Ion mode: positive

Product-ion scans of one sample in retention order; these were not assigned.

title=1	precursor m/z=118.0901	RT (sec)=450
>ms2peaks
90.9570 | 100; 105.0351 | 81
$$$$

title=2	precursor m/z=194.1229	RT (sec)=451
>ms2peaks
135.0438 | 100; 133.0643 | 50; 107.0487 | 46; 105.0690 | 41; 103.0528 | 27;
136.0605 | 26; 82.0099 | 16; 134.0719 | 16; 137.0466 | 16; 148.0174 | 15;
128.0282 | 14; 149.1107 | 14; 124.0736 | 14; 96.0576 | 12
$$$$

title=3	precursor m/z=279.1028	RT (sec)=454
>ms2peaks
149.0250 | 100; 153.9571 | 67; 219.0591 | 55; 176.9821 | 55; 202.9987 | 28;
176.9682 | 26; 177.9907 | 25; 179.0055 | 24; 200.0016 | 23; 201.0396 | 22;
183.0348 | 21; 194.9888 | 21; 236.0356 | 20; 150.0258 | 19
$$$$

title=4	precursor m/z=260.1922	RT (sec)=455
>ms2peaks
85.0281 | 100; 176.9830 | 100; 159.9683 | 77; 136.9525 | 72; 176.9945 | 63;
91.0534 | 38; 135.9403 | 36; 185.9814 | 34; 203.0019 | 30; 98.9873 | 24;
115.0432 | 24; 152.9750 | 24; 105.9533 | 23; 201.0013 | 23
$$$$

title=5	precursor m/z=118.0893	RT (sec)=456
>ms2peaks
118.0854 | 100; 102.0444 | 9; 110.5626 | 2; 71.4212 | 2
$$$$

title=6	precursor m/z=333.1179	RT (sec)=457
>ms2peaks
217.0983 | 100; 168.0785 | 75; 168.0882 | 63; 260.0915 | 57; 195.0929 | 33;
169.0812 | 31; 170.0984 | 20; 224.0719 | 19; 186.0952 | 16; 152.0675 | 16;
223.0912 | 15; 127.0497 | 15; 131.1124 | 14; 119.0710 | 13
$$$$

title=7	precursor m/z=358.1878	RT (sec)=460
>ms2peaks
212.1083 | 100; 340.1664 | 90; 91.0539 | 67; 211.1208 | 26; 121.0765 | 25;
182.0976 | 24; 341.1707 | 19; 220.1140 | 18; 213.1127 | 16; 232.1049 | 10;
232.1200 | 10; 233.0907 | 9; 212.1295 | 9; 134.0615 | 9
$$$$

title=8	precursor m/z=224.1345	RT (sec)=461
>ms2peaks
91.0542 | 100; 93.0694 | 62; 165.0547 | 61; 121.0663 | 42; 107.0478 | 22;
136.9535 | 18; 103.0536 | 16; 222.1068 | 16; 79.0541 | 16; 119.0490 | 16;
165.0735 | 15; 207.0833 | 13; 88.9506 | 12; 179.1273 | 11
$$$$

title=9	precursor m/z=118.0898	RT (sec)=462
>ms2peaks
118.0862 | 100; 113.9654 | 9; 93.0715 | 7; 115.3143 | 2
$$$$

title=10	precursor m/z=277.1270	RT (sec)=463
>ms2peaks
120.0805 | 100; 176.9852 | 67; 166.0875 | 52; 149.0252 | 40; 231.1132 | 36;
219.0565 | 31; 84.0443 | 25; 103.0543 | 18; 121.0837 | 18; 120.0998 | 16;
194.9969 | 15; 197.0000 | 13; 86.0982 | 13; 167.0931 | 13
$$$$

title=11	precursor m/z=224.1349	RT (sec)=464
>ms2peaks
165.0550 | 100; 93.0703 | 25; 91.0558 | 25; 149.0200 | 17; 91.0650 | 12;
166.0559 | 12; 165.0775 | 11; 79.0539 | 11; 78.0473 | 9; 121.0647 | 9;
121.0739 | 8; 119.0577 | 8; 122.0683 | 8; 222.1753 | 6
$$$$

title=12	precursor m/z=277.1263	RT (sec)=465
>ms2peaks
120.0793 | 100; 176.9827 | 56; 149.0228 | 53; 219.0585 | 46; 166.0819 | 26;
148.9893 | 26; 166.0933 | 19; 231.1144 | 19; 171.0391 | 18; 200.0049 | 18;
166.1105 | 15; 153.9593 | 14; 162.9694 | 13; 173.0598 | 12
$$$$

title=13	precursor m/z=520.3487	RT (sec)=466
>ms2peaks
503.3075 | 100; 177.1145 | 30; 177.1173 | 26; 504.3215 | 16; 89.0595 | 8;
415.2554 | 7; 344.1107 | 7; 309.1956 | 6; 133.0854 | 6; 504.3513 | 6;
503.2541 | 6; 377.7368 | 5; 504.8763 | 5; 422.2003 | 5
$$$$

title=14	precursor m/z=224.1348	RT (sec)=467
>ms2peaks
165.0547 | 100; 91.0538 | 52; 93.0711 | 47; 121.0681 | 35; 165.0762 | 16;
104.0556 | 11; 165.0865 | 11; 119.0475 | 8; 136.0859 | 8; 92.0567 | 7;
149.0285 | 7; 95.0490 | 7; 77.0401 | 6; 163.1039 | 6
$$$$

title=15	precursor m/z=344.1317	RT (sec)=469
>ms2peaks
301.2429 | 100; 300.0923 | 87; 301.7461 | 62; 185.1693 | 53; 344.1301 | 53;
123.0536 | 49; 342.1824 | 46; 221.0939 | 44; 263.1298 | 36; 211.0831 | 31;
136.0556 | 30; 179.1212 | 29; 285.0683 | 29; 86.0950 | 28
$$$$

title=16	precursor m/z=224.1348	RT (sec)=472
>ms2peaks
165.0555 | 100; 91.0530 | 52; 121.0643 | 44; 93.0688 | 41; 121.0727 | 24;
119.0477 | 20; 94.0719 | 17; 149.0202 | 16; 121.0811 | 14; 103.0528 | 14;
92.0613 | 13; 165.0807 | 12; 79.0537 | 12; 176.0734 | 11
$$$$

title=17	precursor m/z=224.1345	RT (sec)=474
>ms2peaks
165.0551 | 100; 91.0529 | 64; 93.0684 | 33; 121.0619 | 22; 119.0499 | 17;
121.0764 | 11; 163.0738 | 10; 94.0740 | 8; 183.0619 | 7; 95.0520 | 6;
149.1070 | 6; 164.0770 | 6; 125.0013 | 6; 137.0125 | 6
$$$$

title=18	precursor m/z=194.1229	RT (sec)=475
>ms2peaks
135.0443 | 100; 107.0482 | 24; 133.0666 | 21; 133.0632 | 15; 192.1411 | 12;
125.0030 | 12; 192.1188 | 10; 108.0499 | 9; 121.0823 | 9; 97.0082 | 8;
110.0561 | 8; 134.0719 | 8; 95.0505 | 8; 153.9554 | 8
$$$$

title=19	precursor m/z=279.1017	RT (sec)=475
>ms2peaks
149.0214 | 100; 176.9830 | 50; 219.0578 | 44; 136.9534 | 15; 205.0164 | 15;
153.9561 | 15; 203.0029 | 14; 183.0335 | 14; 195.0017 | 13; 179.0013 | 13;
95.0043 | 11; 237.0429 | 11; 148.9882 | 10; 238.0555 | 10
$$$$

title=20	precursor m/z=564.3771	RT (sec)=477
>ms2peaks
547.3331 | 100; 547.3741 | 31; 133.0867 | 28; 221.1383 | 24; 548.3212 | 21;
548.3370 | 16; 547.3037 | 14; 362.1648 | 14; 193.1046 | 13; 547.4092 | 13;
134.0932 | 13; 477.5232 | 13; 213.1554 | 12; 378.0322 | 12
$$$$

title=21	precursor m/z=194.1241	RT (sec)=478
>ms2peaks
135.0434 | 100; 107.0497 | 39; 105.0696 | 24; 108.0467 | 15; 89.0372 | 14;
176.1079 | 13; 135.0646 | 11; 90.9190 | 9; 79.0524 | 9; 90.0497 | 9;
117.9462 | 8; 81.0300 | 8; 126.9358 | 8; 172.9692 | 7
$$$$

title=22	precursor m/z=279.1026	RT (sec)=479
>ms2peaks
149.0234 | 100; 176.9826 | 76; 121.0290 | 43; 153.9550 | 42; 167.0331 | 38;
219.0560 | 34; 154.9648 | 33; 197.0088 | 28; 135.9454 | 28; 194.9955 | 28;
203.0054 | 28; 148.9877 | 23; 136.9544 | 22; 201.0436 | 21
$$$$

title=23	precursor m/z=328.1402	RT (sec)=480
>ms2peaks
242.0932 | 100; 135.0545 | 39; 149.0683 | 35; 208.0844 | 34; 96.0447 | 30;
121.0405 | 23; 243.0968 | 20; 123.0516 | 18; 120.0443 | 17; 123.0572 | 17;
326.1814 | 14; 247.0077 | 12; 94.0651 | 11; 110.0235 | 11
$$$$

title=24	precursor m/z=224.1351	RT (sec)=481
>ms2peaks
165.0547 | 100; 91.0534 | 36; 93.0690 | 34; 121.0639 | 29; 120.0539 | 13;
91.0811 | 13; 119.0552 | 12; 166.0576 | 12; 89.0401 | 11; 163.0394 | 11;
79.0571 | 11; 94.0402 | 11; 169.0357 | 7; 219.8767 | 7
$$$$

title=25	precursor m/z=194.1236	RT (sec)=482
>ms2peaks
135.0429 | 100; 107.0494 | 58; 133.0645 | 54; 135.0593 | 27; 103.0549 | 27;
134.0671 | 22; 89.0372 | 18; 140.9503 | 18; 136.0484 | 16; 121.0638 | 16;
135.0717 | 15; 105.0649 | 15; 108.0515 | 15; 134.0400 | 14
$$$$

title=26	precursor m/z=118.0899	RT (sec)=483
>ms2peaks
105.0383 | 100; 102.0464 | 81; 103.0832 | 44; 87.0051 | 41; 113.8869 | 14;
95.0490 | 10
$$$$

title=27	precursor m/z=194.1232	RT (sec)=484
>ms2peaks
135.0422 | 100; 107.0494 | 63; 136.0443 | 32; 133.0653 | 23; 194.1213 | 23;
124.9995 | 15; 134.9730 | 12; 138.0628 | 12; 97.0052 | 10; 108.0610 | 9;
188.9661 | 9; 119.0543 | 8; 162.9691 | 8; 163.9751 | 8
$$$$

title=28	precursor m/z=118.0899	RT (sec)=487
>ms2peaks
118.0860 | 100; 112.0776 | 10
$$$$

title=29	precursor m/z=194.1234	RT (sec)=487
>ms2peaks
135.0440 | 100; 107.0474 | 72; 84.0468 | 32; 136.0494 | 26; 95.0490 | 25;
105.0665 | 24; 119.0634 | 22; 183.0869 | 22; 108.0554 | 20; 118.0549 | 20;
133.0706 | 19; 80.0461 | 16; 160.0374 | 16; 87.0393 | 14
$$$$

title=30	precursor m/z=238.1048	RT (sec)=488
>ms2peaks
210.1012 | 100; 182.0849 | 97; 211.0913 | 75; 184.0974 | 66; 209.0938 | 55;
183.0921 | 47; 168.0657 | 41; 194.0823 | 41; 125.0013 | 38; 168.0841 | 38;
212.0942 | 38; 92.0493 | 36; 183.1035 | 36; 176.9884 | 29
$$$$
